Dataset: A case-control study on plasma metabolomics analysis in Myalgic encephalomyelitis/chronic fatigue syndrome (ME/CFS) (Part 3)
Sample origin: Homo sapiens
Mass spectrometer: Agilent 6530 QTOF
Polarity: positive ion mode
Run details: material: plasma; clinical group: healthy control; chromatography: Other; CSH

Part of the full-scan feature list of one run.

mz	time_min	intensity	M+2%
1074.916	12.15	7.0e3	62
238.211	12.15	5.7e3	-
368.269	12.15	5.3e3	-
666.626	12.15	3.5e3	-
323.199	12.16	2.7e3	-
406.260	12.16	2.5e3	-
188.053	12.17	2.4e3	-
338.340	12.18	3.1e3	-
302.145	12.18	2.9e3	-
766.577	12.18	2.8e3	-
464.372	12.19	7.9e3	-
146.072	12.19	3.8e3	-
778.604	12.19	3.3e3	-
353.249	12.19	3.0e3	-
300.286	12.20	3.2e3	-
1163.086	12.20	3.6e3	-
578.948	12.20	3.2e3	-
283.264	12.20	3.1e3	-
242.224	12.21	5.7e3	-
560.947	12.21	2.6e3	-
303.309	12.22	3.2e3	-
300.143	12.23	4.1e3	-
1191.108	12.25	4.4e3	-
199.175	12.25	3.7e3	-
265.150	12.25	2.7e3	-
1275.096	12.25	5.6e3	-
269.250	12.25	4.0e3	-
249.252	12.25	3.3e3	-
281.164	12.26	4.5e3	-
1391.174	12.26	4.2e3	-
1348.128	12.26	3.3e3	-
406.253	12.26	2.7e3	-
1275.087	12.27	4.8e3	-
393.290	12.27	3.8e3	-
518.883	12.27	3.6e3	-
383.331	12.27	2.6e3	-
450.352	12.27	2.5e3	-
388.265	12.27	2.5e3	-
159.030	12.27	2.4e3	-
381.285	12.28	6.2e3	-
242.121	12.28	3.0e3	-
1389.172	12.29	5.3e3	-
592.956	12.30	7.5e3	-
1392.181	12.30	2.9e3	-
1101.061	12.31	5.8e3	-
1049.955	12.31	5.2e3	-
1087.043	12.31	4.4e3	-
390.284	12.31	3.6e3	-
266.241	12.31	2.6e3	-
1072.012	12.32	5.1e3	45
300.285	12.32	3.5e3	-
506.418	12.33	2.7e3	-
209.236	12.33	2.5e3	-
300.289	12.34	3.3e3	-
1347.127	12.34	2.8e3	-
323.196	12.34	2.6e3	-
167.150	12.35	3.1e3	-
545.930	12.35	3.1e3	-
235.237	12.35	2.6e3	-
368.271	12.35	5.8e3	-
303.306	12.35	3.6e3	-
1188.996	12.35	2.8e3	66
265.146	12.35	2.5e3	-
480.394	12.36	1.2e4	-
252.226	12.36	6.6e3	-
383.327	12.36	2.5e3	-
329.244	12.36	2.4e3	-
135.084	12.37	7.3e3	-
254.242	12.37	4.4e3	-
323.193	12.37	2.4e3	-
315.229	12.38	2.9e3	-
187.058	12.39	2.7e3	-
175.216	12.40	3.0e3	-
195.222	12.40	2.5e3	-
607.975	12.41	3.2e3	-
532.901	12.42	8.4e3	-
551.928	12.42	6.5e3	-
199.173	12.42	4.4e3	-
548.925	12.42	4.0e3	-
263.267	12.42	3.3e3	-
536.910	12.42	3.3e3	-
302.146	12.42	3.0e3	-
160.087	12.42	2.7e3	-
238.211	12.43	8.5e3	-
300.150	12.43	5.0e3	-
269.250	12.43	4.2e3	-
393.286	12.43	4.2e3	-
593.958	12.43	4.0e3	-
1505.251	12.43	2.6e3	-
328.255	12.44	2.8e3	-
265.147	12.44	2.4e3	-
413.269	12.44	3.6e3	-
266.241	12.44	2.6e3	-
924.005	12.45	3.1e3	-
394.231	12.46	3.1e3	-
778.596	12.47	3.5e3	-
383.329	12.47	3.0e3	-
323.197	12.47	2.5e3	-
167.153	12.47	2.4e3	-
548.921	12.48	3.3e3	-
